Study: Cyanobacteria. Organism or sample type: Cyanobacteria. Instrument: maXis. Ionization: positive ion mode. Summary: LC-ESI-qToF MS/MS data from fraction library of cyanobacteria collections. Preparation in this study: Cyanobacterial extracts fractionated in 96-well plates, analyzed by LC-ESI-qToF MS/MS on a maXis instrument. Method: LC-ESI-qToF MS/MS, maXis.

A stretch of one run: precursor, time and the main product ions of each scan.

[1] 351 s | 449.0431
- 119.0718   0.16
- 134.0955   0.28
- 164.9867   0.13
- 188.0521   0.29
- 192.9799   0.19
- 194.9768   0.20
- 219.0935   1.00
- 220.1006   0.17
- 228.9560   0.22
- 230.9538   0.53

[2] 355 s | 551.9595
- 112.0222   0.27
- 143.0647   1.00
- 144.0661   0.14
- 189.9757   0.22
- 190.9772   0.13
- 191.9736   0.25
- 407.9088   0.13
- 548.9651   0.22
- 549.9640   0.81
- 551.9634   0.27

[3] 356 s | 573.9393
- 293.0493   0.12
- 495.9944   0.17
- 497.0050   0.13
- 497.9959   0.26
- 499.9928   0.15
- 535.9636   0.16
- 569.9555   0.17
- 570.9453   0.30
- 571.9482   1.00
- 573.9439   0.24

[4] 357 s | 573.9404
- 112.0211   0.16
- 243.0642   0.12
- 361.0307   0.12
- 533.9700   0.25
- 534.9713   0.13
- 535.9659   0.16
- 540.3713   0.12
- 570.9485   0.34
- 571.9410   1.00
- 573.9384   0.43

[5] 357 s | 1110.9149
- 494.0008   0.24
- 495.9958   0.27
- 529.9752   0.22
- 531.9750   0.31
- 565.9545   0.90
- 566.9531   0.18
- 567.9502   1.00
- 568.9528   0.30
- 569.9471   0.78
- 571.9452   0.14

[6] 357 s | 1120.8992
- 497.9987   0.22
- 531.9734   0.18
- 533.9691   0.23
- 535.9636   0.29
- 567.9498   0.32
- 569.9489   1.00
- 570.9487   0.43
- 571.9437   0.69
- 572.9468   0.32
- 573.9387   0.37

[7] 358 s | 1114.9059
- 495.9961   0.13
- 529.9747   0.13
- 531.9739   0.23
- 533.9694   0.17
- 565.9543   0.33
- 567.9515   1.00
- 568.9523   0.25
- 569.9481   0.87
- 570.9487   0.19
- 571.9447   0.33

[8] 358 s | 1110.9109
- 494.0004   0.16
- 495.9966   0.16
- 529.9744   0.25
- 531.9729   0.40
- 533.9713   0.16
- 565.9532   0.72
- 567.9500   1.00
- 568.9520   0.19
- 569.9468   0.53
- 571.9443   0.15

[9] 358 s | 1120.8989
- 496.0009   0.17
- 497.9928   0.19
- 533.9691   0.26
- 535.9689   0.14
- 567.9467   0.52
- 569.9475   0.86
- 570.9526   0.31
- 571.9437   1.00
- 572.9434   0.15
- 573.9413   0.35

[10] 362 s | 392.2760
- 131.0838   0.06
- 137.0965   0.07
- 149.0253   0.10
- 171.0848   0.06
- 244.0766   0.06
- 253.9569   0.07
- 305.0081   0.07
- 307.1844   0.07
- 387.8780   0.07
- 392.2747   1.00

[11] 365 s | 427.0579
- 143.0277   0.11
- 144.0327   0.09
- 178.9993   0.13
- 181.0018   0.14
- 183.0952   1.00
- 206.9972   0.17
- 242.9740   0.35
- 244.9705   0.43
- 246.9694   0.27
- 427.0587   0.13

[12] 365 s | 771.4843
- 171.0147   0.07
- 215.1476   0.07
- 226.9505   0.09
- 247.1711   0.10
- 345.1999   0.14
- 416.0865   0.09
- 445.1798   0.07
- 519.2277   0.08
- 705.5443   0.08
- 771.4831   1.00

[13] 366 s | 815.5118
- 133.0877   0.12
- 172.0939   0.09
- 203.0694   0.12
- 301.1424   0.11
- 379.2910   0.09
- 417.1915   0.11
- 437.1451   0.10
- 439.1606   0.09
- 496.7193   0.10
- 815.5104   1.00

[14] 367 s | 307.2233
- 147.1161   0.08
- 162.8940   0.10
- 232.0856   0.09
- 235.1317   0.13
- 249.1407   0.10
- 264.1534   0.08
- 291.1943   0.08
- 305.1573   0.49
- 305.2080   0.12
- 307.2242   1.00

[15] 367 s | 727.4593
- 133.1039   0.09
- 248.2050   0.09
- 330.8747   0.09
- 367.1376   0.09
- 374.1342   0.09
- 502.8114   0.10
- 591.3517   0.09
- 663.0907   0.09
- 723.5082   0.09
- 727.4604   1.00

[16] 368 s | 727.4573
- 245.1072   0.06
- 291.1883   0.07
- 325.3406   0.06
- 367.8012   0.07
- 375.1741   0.07
- 402.1780   0.07
- 407.1426   0.06
- 723.4891   0.08
- 724.5137   0.10
- 727.4595   1.00

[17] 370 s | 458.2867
- 143.0797   0.08
- 191.1448   0.08
- 276.1222   0.23
- 278.1179   0.09
- 397.6682   0.08
- 406.1591   0.09
- 425.3000   0.11
- 440.2744   0.12
- 441.2718   0.12
- 458.2878   1.00

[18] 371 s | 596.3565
- 206.0830   0.44
- 220.0953   0.29
- 292.1499   0.58
- 292.1974   0.21
- 293.1573   0.31
- 294.1706   0.21
- 301.1441   0.26
- 306.1678   0.33
- 321.2034   0.43
- 596.3546   1.00

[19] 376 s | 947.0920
- 447.0673   0.79
- 448.0694   0.18
- 449.0645   0.75
- 450.0666   0.16
- 451.0610   0.13
- 483.0443   0.77
- 484.0476   0.20
- 485.0420   1.00
- 486.0444   0.22
- 487.0379   0.41

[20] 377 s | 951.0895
- 447.0681   0.38
- 448.0698   0.15
- 449.0647   0.67
- 450.0669   0.21
- 451.0618   0.22
- 483.0439   0.25
- 485.0414   1.00
- 486.0444   0.30
- 487.0385   0.67
- 488.0410   0.18

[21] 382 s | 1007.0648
- 447.0636   0.09
- 462.2952   0.07
- 483.0451   0.09
- 485.0422   0.05
- 509.0366   0.08
- 511.0345   0.06
- 548.3690   1.00
- 549.3719   0.30
- 550.3793   0.17
- 551.3842   0.07

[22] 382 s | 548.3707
- 188.0528   0.03
- 208.0283   0.02
- 447.0650   0.03
- 462.2967   0.12
- 463.3014   0.06
- 483.0443   0.11
- 509.0392   0.04
- 511.0361   0.04
- 546.3930   0.02
- 548.3701   1.00

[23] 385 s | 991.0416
- 447.0659   1.00
- 448.0708   0.30
- 449.0654   0.93
- 450.0627   0.38
- 483.0432   0.65
- 484.0430   0.27
- 485.0386   0.86
- 526.9928   0.60
- 528.9904   0.70
- 530.9871   0.61

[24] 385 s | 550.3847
- 220.9340   0.20
- 287.2380   0.11
- 301.0480   0.11
- 345.2256   0.15
- 462.2902   0.17
- 464.3089   0.16
- 482.2803   0.11
- 486.0334   0.11
- 548.3688   0.67
- 550.3889   1.00

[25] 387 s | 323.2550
- 106.0263   0.06
- 123.1148   0.05
- 125.0792   0.06
- 129.0954   0.05
- 154.1269   0.05
- 234.0666   0.05
- 283.2650   0.07
- 321.2097   0.09
- 321.2434   0.07
- 323.2560   1.00

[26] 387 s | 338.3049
- 121.1077   0.12
- 207.0990   0.33
- 208.1207   0.12
- 222.1879   0.23
- 224.2013   0.15
- 226.2170   0.38
- 238.2106   0.14
- 240.1991   0.25
- 251.2084   0.11
- 338.3046   1.00

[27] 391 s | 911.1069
- 413.0833   0.79
- 415.0793   0.59
- 447.0615   0.37
- 449.0588   1.00
- 451.0568   0.87
- 452.0553   0.28
- 453.0495   0.35
- 478.2957   0.26
- 483.0420   0.38
- 485.0394   0.44

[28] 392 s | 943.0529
- 445.0270   0.56
- 447.0240   0.45
- 447.0681   0.81
- 449.0646   0.29
- 481.0049   0.52
- 482.0079   0.24
- 483.0012   1.00
- 483.0424   0.89
- 485.0029   0.40
- 485.0413   0.79

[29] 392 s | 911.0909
- 413.0796   1.00
- 415.0797   0.53
- 416.0810   0.44
- 447.0640   0.23
- 449.0599   0.98
- 451.0529   0.93
- 452.0562   0.23
- 453.0541   0.27
- 481.0128   0.20
- 485.0395   0.46

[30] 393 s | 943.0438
- 447.0278   0.24
- 447.0660   0.89
- 449.0610   0.57
- 481.0050   0.43
- 483.0052   0.58
- 483.0445   0.54
- 484.0443   0.25
- 485.0421   1.00
- 486.0409   0.24
- 487.0393   0.26

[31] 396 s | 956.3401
- 276.1205   0.54
- 277.1230   0.13
- 447.0675   0.07
- 448.0648   0.04
- 462.2576   0.05
- 476.2788   0.12
- 485.0405   0.08
- 494.2870   1.00
- 495.2908   0.34
- 496.2935   0.08

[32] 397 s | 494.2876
- 150.0897   0.03
- 216.0986   0.03
- 250.1027   0.02
- 276.1207   0.54
- 277.1234   0.08
- 311.1498   0.03
- 462.2587   0.02
- 476.2765   0.07
- 477.2812   0.03
- 494.2869   1.00

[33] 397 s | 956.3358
- 276.1192   0.50
- 277.1218   0.13
- 447.0664   0.18
- 449.0618   0.08
- 476.2770   0.09
- 485.0439   0.10
- 487.0443   0.07
- 494.2878   1.00
- 495.2904   0.30
- 496.2917   0.09

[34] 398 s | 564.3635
- 205.1125   0.13
- 260.1274   0.19
- 291.1788   0.38
- 292.1850   0.12
- 308.1830   0.10
- 346.1962   0.78
- 347.2008   0.29
- 494.2806   0.11
- 546.3533   0.14
- 564.3651   1.00

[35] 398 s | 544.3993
- 205.1119   0.33
- 280.1894   0.39
- 338.2437   0.28
- 462.2952   0.98
- 490.3631   0.42
- 492.3817   0.72
- 508.3793   1.00
- 509.3817   0.59
- 510.3883   0.38
- 526.3806   0.30

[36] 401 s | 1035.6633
- 221.1032   0.06
- 346.1991   0.95
- 347.2031   0.20
- 494.2883   0.09
- 546.3546   0.07
- 564.3662   1.00
- 565.3677   0.33
- 566.3801   0.51
- 567.3858   0.14
- 568.3854   0.07

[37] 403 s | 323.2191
- 109.0247   0.08
- 121.0632   0.22
- 137.0591   0.08
- 208.1431   0.24
- 221.1101   0.07
- 223.1302   0.09
- 249.1464   0.98
- 250.1465   0.20
- 305.2090   0.12
- 323.2191   1.00

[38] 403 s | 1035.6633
- 221.1003   0.14
- 346.1974   1.00
- 347.2041   0.16
- 494.2857   0.15
- 495.2842   0.09
- 546.3503   0.08
- 564.3653   0.91
- 565.3684   0.55
- 566.3794   0.37
- 567.3796   0.23

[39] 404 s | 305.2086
- 67.0609   0.04
- 165.0856   0.04
- 207.0965   0.04
- 213.1841   0.04
- 215.1765   0.03
- 243.2035   0.03
- 246.1392   0.05
- 270.8552   0.03
- 303.1909   0.05
- 305.2074   1.00

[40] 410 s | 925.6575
- 208.1298   0.06
- 291.1805   1.00
- 292.1825   0.24
- 382.2715   0.13
- 564.3657   0.97
- 565.3687   0.44
- 566.3792   0.45
- 567.3849   0.11
- 922.0133   0.14
- 923.0065   0.06

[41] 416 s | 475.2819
- 135.0811   0.08
- 209.1582   0.09
- 256.0450   0.08
- 290.8178   0.08
- 358.2748   0.08
- 441.7593   0.09
- 442.2656   0.08
- 472.3401   0.08
- 473.3961   0.08
- 475.2776   1.00

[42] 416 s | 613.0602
- 177.9920   0.11
- 220.0038   0.16
- 380.0663   0.51
- 381.0678   0.14
- 382.0669   0.33
- 475.2821   0.12
- 577.0804   0.31
- 578.0883   0.21
- 579.0859   0.14
- 613.0539   1.00

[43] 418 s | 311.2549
- 207.1024   0.05
- 208.1406   0.05
- 228.1333   0.04
- 233.0201   0.04
- 249.9920   0.04
- 259.9966   0.05
- 289.6854   0.06
- 309.1300   0.07
- 309.2018   0.10
- 311.2560   1.00

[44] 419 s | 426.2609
- 119.0849   0.07
- 136.1218   0.06
- 177.1116   0.06
- 205.0883   0.06
- 225.1519   0.06
- 312.6821   0.06
- 324.2033   0.06
- 324.3216   0.08
- 387.2081   0.07
- 426.2610   1.00

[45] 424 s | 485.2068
- 425.1808   0.10
- 426.1873   0.04
- 427.1773   0.03
- 447.0613   0.08
- 448.0779   0.04
- 449.0642   0.08
- 450.0702   0.04
- 482.2643   0.05
- 483.0529   0.05
- 485.2061   1.00

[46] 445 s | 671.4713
- 126.0538   0.10
- 131.0816   0.10
- 149.0982   0.09
- 213.1290   0.11
- 279.1913   0.15
- 309.2250   0.09
- 432.2686   0.24
- 517.3333   0.15
- 581.2689   0.12
- 671.4719   1.00

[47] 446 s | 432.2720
- 98.0614   0.06
- 126.0556   0.05
- 154.0868   0.04
- 176.0668   0.11
- 226.9528   0.10
- 245.2287   0.04
- 279.1935   0.05
- 317.1041   0.04
- 429.2655   0.08
- 432.2710   1.00

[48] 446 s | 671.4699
- 158.9642   0.05
- 262.1756   0.07
- 310.1394   0.06
- 422.2934   0.06
- 458.8345   0.06
- 503.3016   0.06
- 509.1904   0.06
- 581.2837   0.06
- 652.2795   0.06
- 671.4709   1.00

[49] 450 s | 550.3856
- 281.1381   0.01
- 283.1343   0.02
- 292.1514   0.03
- 300.1437   0.01
- 341.2578   0.01
- 464.3123   0.14
- 465.3152   0.07
- 510.3359   0.01
- 511.3414   0.02
- 550.3870   1.00

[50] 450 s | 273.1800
- 109.1058   0.08
- 152.0606   0.09
- 159.0724   0.09
- 161.0648   0.08
- 165.1700   0.08
- 212.2097   0.10
- 225.2264   0.09
- 229.2131   0.20
- 230.2193   0.36
- 273.1779   1.00

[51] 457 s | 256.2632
- 137.0941   0.05
- 147.9872   0.03
- 153.0883   0.02
- 157.8429   0.02
- 162.9420   0.03
- 200.0487   0.03
- 200.2035   0.03
- 206.1182   0.02
- 218.0502   0.03
- 256.2633   1.00

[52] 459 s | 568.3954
- 206.0774   0.25
- 220.1388   0.08
- 292.1540   0.29
- 293.1506   0.21
- 297.1548   0.08
- 346.2060   0.08
- 362.9167   0.10
- 391.1538   0.08
- 560.2713   0.07
- 566.3796   1.00

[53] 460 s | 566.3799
- 206.0780   0.12
- 208.1145   0.03
- 292.1516   0.38
- 293.1549   0.09
- 451.8347   0.04
- 521.2970   0.03
- 548.3750   0.05
- 563.8762   0.03
- 564.3569   0.08
- 566.3810   1.00

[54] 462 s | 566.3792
- 206.0789   0.41
- 207.0777   0.08
- 226.9509   0.11
- 292.1520   0.47
- 293.1533   0.08
- 362.9238   0.10
- 394.3169   0.06
- 430.9145   0.08
- 563.4933   0.08
- 566.3796   1.00

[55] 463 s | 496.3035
- 222.0728   0.49
- 222.1544   0.06
- 223.0756   0.13
- 226.9544   0.09
- 250.1146   0.06
- 292.1497   0.07
- 478.2980   0.12
- 494.2632   0.10
- 494.5647   0.21
- 496.3042   1.00

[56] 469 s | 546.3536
- 153.1293   0.20
- 166.0840   0.20
- 190.1189   0.20
- 252.1562   0.22
- 328.1890   1.00
- 462.2983   0.32
- 526.3888   0.85
- 527.3941   0.36
- 544.3952   0.41
- 546.3558   0.82

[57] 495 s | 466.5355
- 111.0183   0.09
- 206.9988   0.08
- 219.0954   0.15
- 246.9796   0.13
- 247.9733   0.08
- 285.2943   0.09
- 446.3047   0.09
- 463.2751   0.17
- 463.7794   0.08
- 466.5335   1.00

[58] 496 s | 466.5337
- 134.0928   0.08
- 145.0265   0.11
- 151.0023   0.09
- 151.1050   0.07
- 163.9676   0.07
- 246.9708   0.07
- 383.2276   0.07
- 397.4102   0.09
- 427.4329   0.09
- 466.5316   1.00

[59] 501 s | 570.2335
- 244.0979   0.30
- 362.9216   0.41
- 365.2168   0.35
- 484.7785   0.31
- 486.3003   0.29
- 501.0391   0.35
- 555.3584   0.30
- 567.3917   0.49
- 568.3585   0.29
- 570.2305   1.00

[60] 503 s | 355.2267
- 100.0606   0.08
- 155.8836   0.08
- 221.9439   0.08
- 263.1382   0.06
- 288.9229   0.19
- 295.2821   0.07
- 297.0829   0.07
- 353.2701   0.11
- 353.3231   0.08
- 355.2267   1.00

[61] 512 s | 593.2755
- 184.1055   0.04
- 332.1855   0.04
- 454.8007   0.04
- 458.8547   0.05
- 460.2328   0.04
- 525.2868   0.05
- 533.2498   0.13
- 534.2555   0.05
- 562.2606   0.04
- 593.2739   1.00

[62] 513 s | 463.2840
- 124.0815   0.45
- 134.0960   0.50
- 207.9938   0.34
- 219.0945   0.70
- 220.0928   0.65
- 246.9672   0.38
- 280.8809   0.35
- 359.2428   0.34
- 461.3257   0.66
- 463.2792   1.00

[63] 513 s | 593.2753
- 105.0711   0.05
- 133.1081   0.05
- 456.8275   0.06
- 459.2128   0.07
- 461.2382   0.07
- 482.9441   0.06
- 533.2531   0.12
- 534.2446   0.06
- 562.8884   0.05
- 593.2759   1.00

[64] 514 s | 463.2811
- 134.0950   0.68
- 208.9968   0.47
- 209.0946   0.48
- 220.1005   0.41
- 221.0757   0.41
- 242.9750   0.59
- 244.9749   1.00
- 418.3052   0.40
- 430.8996   0.41
- 452.2829   0.39

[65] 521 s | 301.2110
- 123.1169   0.08
- 188.1871   0.09
- 240.2400   0.12
- 257.2466   0.20
- 258.2520   0.41
- 259.2546   0.19
- 275.2657   0.11
- 276.2639   0.15
- 299.1120   0.11
- 301.2097   1.00

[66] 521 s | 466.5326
- 107.0966   0.09
- 140.9686   0.10
- 181.0009   0.09
- 242.2888   0.09
- 325.2900   0.08
- 383.3135   0.10
- 404.3021   0.09
- 463.7886   0.08
- 464.3104   0.51
- 466.5352   1.00

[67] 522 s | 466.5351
- 180.9946   0.06
- 230.0916   0.08
- 271.2095   0.06
- 301.2209   0.07
- 393.2236   0.06
- 407.1666   0.06
- 463.2763   0.10
- 464.1180   0.06
- 464.3138   0.26
- 466.5347   1.00

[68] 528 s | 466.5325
- 146.9745   0.08
- 219.0978   0.16
- 244.9668   0.08
- 305.2029   0.08
- 419.2469   0.08
- 442.8102   0.09
- 463.7850   0.09
- 464.0717   0.11
- 464.2776   0.09
- 466.5339   1.00

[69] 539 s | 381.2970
- 158.9703   0.05
- 201.1595   0.04
- 226.9665   0.05
- 244.0799   0.04
- 258.1164   0.04
- 306.3725   0.04
- 365.3205   0.04
- 379.2107   0.04
- 379.2833   0.05
- 381.2987   1.00

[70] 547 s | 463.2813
- 138.1307   0.36
- 186.0742   0.38
- 219.0995   0.39
- 226.1742   0.37
- 350.8580   0.39
- 389.7379   0.52
- 447.2729   0.38
- 461.3192   0.56
- 461.7759   0.42
- 463.2787   1.00

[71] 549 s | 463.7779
- 125.1324   0.78
- 140.0671   0.95
- 201.0800   0.72
- 206.9938   0.73
- 219.0990   0.78
- 417.6826   1.00
- 427.7407   1.00
- 461.2945   0.69
- 462.1947   0.81
- 463.7785   0.98

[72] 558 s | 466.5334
- 242.2826   0.06
- 261.9164   0.04
- 321.3360   0.07
- 351.3100   0.04
- 463.2744   0.13
- 463.3070   0.09
- 463.7770   0.05
- 464.3158   0.06
- 464.4196   0.05
- 466.5356   1.00

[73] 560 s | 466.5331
- 115.0133   0.06
- 156.1424   0.06
- 209.0002   0.06
- 238.9025   0.07
- 242.2798   0.08
- 255.2848   0.06
- 417.9970   0.07
- 452.4111   0.06
- 463.2852   0.13
- 466.5319   1.00

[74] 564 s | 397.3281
- 109.1077   0.09
- 149.0298   0.07
- 209.1549   0.07
- 211.1407   0.07
- 243.1774   0.07
- 264.2333   0.07
- 359.1600   0.07
- 363.1884   0.07
- 394.2058   0.10
- 397.3279   1.00

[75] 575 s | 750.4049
- 566.8904   0.04
- 693.3464   0.05
- 694.3659   0.04
- 695.3353   0.06
- 709.3782   1.00
- 710.3788   0.49
- 711.3785   0.44
- 712.3782   0.31
- 713.3882   0.04
- 750.4047   0.06

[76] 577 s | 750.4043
- 291.0927   0.04
- 693.3489   0.04
- 694.3448   0.03
- 709.3802   1.00
- 710.3838   0.41
- 711.3788   0.50
- 712.3818   0.20
- 713.3845   0.04
- 714.3779   0.03
- 746.8270   0.05

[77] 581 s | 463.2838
- 134.1023   0.65
- 172.9904   0.66
- 188.0586   0.59
- 199.1712   0.82
- 201.0209   0.69
- 219.0924   1.00
- 341.1988   0.66
- 385.2317   0.61
- 419.3238   0.70
- 423.2483   0.76

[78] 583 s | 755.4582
- 420.8949   0.07
- 557.2232   0.07
- 694.3495   0.07
- 695.3448   0.09
- 696.3874   0.07
- 710.3873   0.44
- 711.3824   1.00
- 712.3817   0.57
- 713.3867   0.26
- 752.4505   0.08

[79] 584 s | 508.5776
- 256.2679   0.07
- 257.2602   0.07
- 284.2966   0.08
- 305.9094   0.08
- 373.2106   0.09
- 375.8915   0.07
- 475.3084   0.07
- 492.4967   0.07
- 499.8516   0.07
- 508.5777   1.00

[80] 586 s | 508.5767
- 78.0929   0.09
- 142.0625   0.09
- 256.2566   0.15
- 270.3153   0.12
- 284.2896   0.09
- 309.2147   0.09
- 373.2143   0.11
- 463.0733   0.10
- 477.2715   0.09
- 508.5785   1.00

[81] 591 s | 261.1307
- 171.0638   0.05
- 171.1055   0.05
- 191.9957   0.05
- 195.0302   0.05
- 199.1346   0.05
- 259.0793   0.10
- 259.1180   0.06
- 259.2267   0.06
- 259.2816   0.11
- 261.1318   1.00

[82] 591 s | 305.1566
- 149.0300   0.07
- 156.8915   0.05
- 232.0972   0.06
- 242.1554   0.05
- 303.1037   0.10
- 303.1427   0.11
- 303.1822   0.07
- 305.1582   1.00

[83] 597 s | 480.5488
- 99.0319   0.03
- 212.9866   0.03
- 228.2781   0.03
- 298.1847   0.03
- 312.9738   0.03
- 411.7327   0.03
- 441.2986   0.05
- 442.8513   0.03
- 447.0769   0.03
- 480.5471   1.00

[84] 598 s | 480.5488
- 226.9438   0.06
- 232.1241   0.07
- 248.9352   0.07
- 265.9539   0.06
- 316.2177   0.07
- 449.7718   0.06
- 452.3207   0.06
- 464.4908   0.07
- 478.8890   0.08
- 480.5514   1.00

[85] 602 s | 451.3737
- 191.0402   0.10
- 284.7138   0.10
- 301.1379   0.11
- 301.1829   0.11
- 352.8595   0.10
- 413.2677   0.18
- 448.7522   0.10
- 449.2161   0.11
- 449.2827   0.14
- 451.3750   1.00

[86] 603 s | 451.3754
- 158.9678   0.04
- 188.2173   0.04
- 242.9774   0.04
- 413.2701   0.10
- 415.8025   0.04
- 417.3299   0.05
- 448.7753   0.06
- 449.0560   0.04
- 449.2787   0.04
- 451.3755   1.00

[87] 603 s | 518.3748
- 117.0909   0.75
- 158.9633   0.64
- 244.9576   0.64
- 245.1072   0.67
- 452.3812   1.00
- 452.9573   0.59
- 474.3291   0.67
- 488.3315   0.64
- 515.3439   0.65
- 516.6188   0.58

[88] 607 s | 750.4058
- 693.3459   0.04
- 709.3794   1.00
- 710.3834   0.50
- 711.3795   0.57
- 712.3776   0.27
- 713.3826   0.04
- 750.4047   0.05

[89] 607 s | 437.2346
- 151.1171   0.10
- 158.9715   0.08
- 184.8842   0.11
- 235.9212   0.07
- 373.2791   0.08
- 406.2227   0.12
- 434.2883   0.09
- 434.3545   0.11
- 435.2074   0.14
- 437.2338   1.00

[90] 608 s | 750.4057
- 693.3486   0.05
- 709.3806   1.00
- 710.3828   0.44
- 711.3795   0.49
- 712.3828   0.19
- 713.3849   0.05

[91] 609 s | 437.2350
- 184.8978   0.09
- 187.9031   0.09
- 249.8125   0.07
- 263.1122   0.07
- 301.1618   0.08
- 301.9706   0.07
- 320.8628   0.07
- 415.8302   0.07
- 417.2682   0.07
- 437.2356   1.00

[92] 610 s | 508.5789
- 205.0653   0.09
- 219.0772   0.07
- 256.2655   0.18
- 269.9620   0.08
- 284.2967   0.16
- 370.1599   0.08
- 437.2283   0.13
- 464.2604   0.07
- 506.5842   0.08
- 508.5779   1.00

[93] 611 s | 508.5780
- 130.0673   0.07
- 230.1156   0.07
- 256.2608   0.07
- 306.8853   0.13
- 326.3371   0.08
- 371.1599   0.07
- 467.4521   0.07
- 478.4025   0.08
- 506.2840   0.07
- 508.5782   1.00

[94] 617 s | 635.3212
- 158.9644   0.16
- 226.9500   0.47
- 362.9239   0.22
- 430.9173   0.37
- 561.2830   0.45
- 562.2852   0.12
- 570.3167   0.13
- 633.4286   0.13
- 633.4623   0.15
- 635.3214   1.00

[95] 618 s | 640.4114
- 129.9831   0.26
- 161.0167   0.27
- 226.9520   0.61
- 265.9599   0.41
- 371.1507   0.37
- 401.9359   0.28
- 498.9033   0.26
- 557.2554   0.30
- 618.9031   0.34
- 640.4103   1.00

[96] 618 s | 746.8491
- 226.9521   0.06
- 472.9120   0.03
- 653.3241   0.03
- 693.3505   0.05
- 709.3795   1.00
- 710.3834   0.21
- 711.3812   0.21
- 746.8459   0.04

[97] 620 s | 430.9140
- 90.9779   0.06
- 126.1121   0.07
- 226.9517   1.00
- 320.8609   0.08
- 397.2362   0.06
- 415.2534   0.09
- 428.2818   0.06
- 429.2885   0.09
- 429.3178   0.16
- 429.3723   0.33

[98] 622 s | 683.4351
- 226.9534   0.20
- 287.1944   0.09
- 305.1718   0.09
- 337.3172   0.09
- 362.9240   0.19
- 436.8707   0.09
- 613.3403   0.23
- 680.4656   0.14
- 681.4161   0.17
- 683.4326   1.00

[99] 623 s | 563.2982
- 158.9653   0.11
- 226.9510   0.10
- 430.9181   0.11
- 435.2545   0.07
- 462.2334   0.07
- 534.2732   0.11
- 535.2667   0.12
- 535.3082   0.10
- 561.3937   0.09
- 563.3030   1.00

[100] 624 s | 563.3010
- 226.9505   0.17
- 294.9342   0.14
- 362.9236   0.09
- 430.9070   0.11
- 435.2506   0.17
- 461.2307   0.13
- 535.3057   0.18
- 536.3039   0.13
- 561.3968   0.11
- 563.3000   1.00
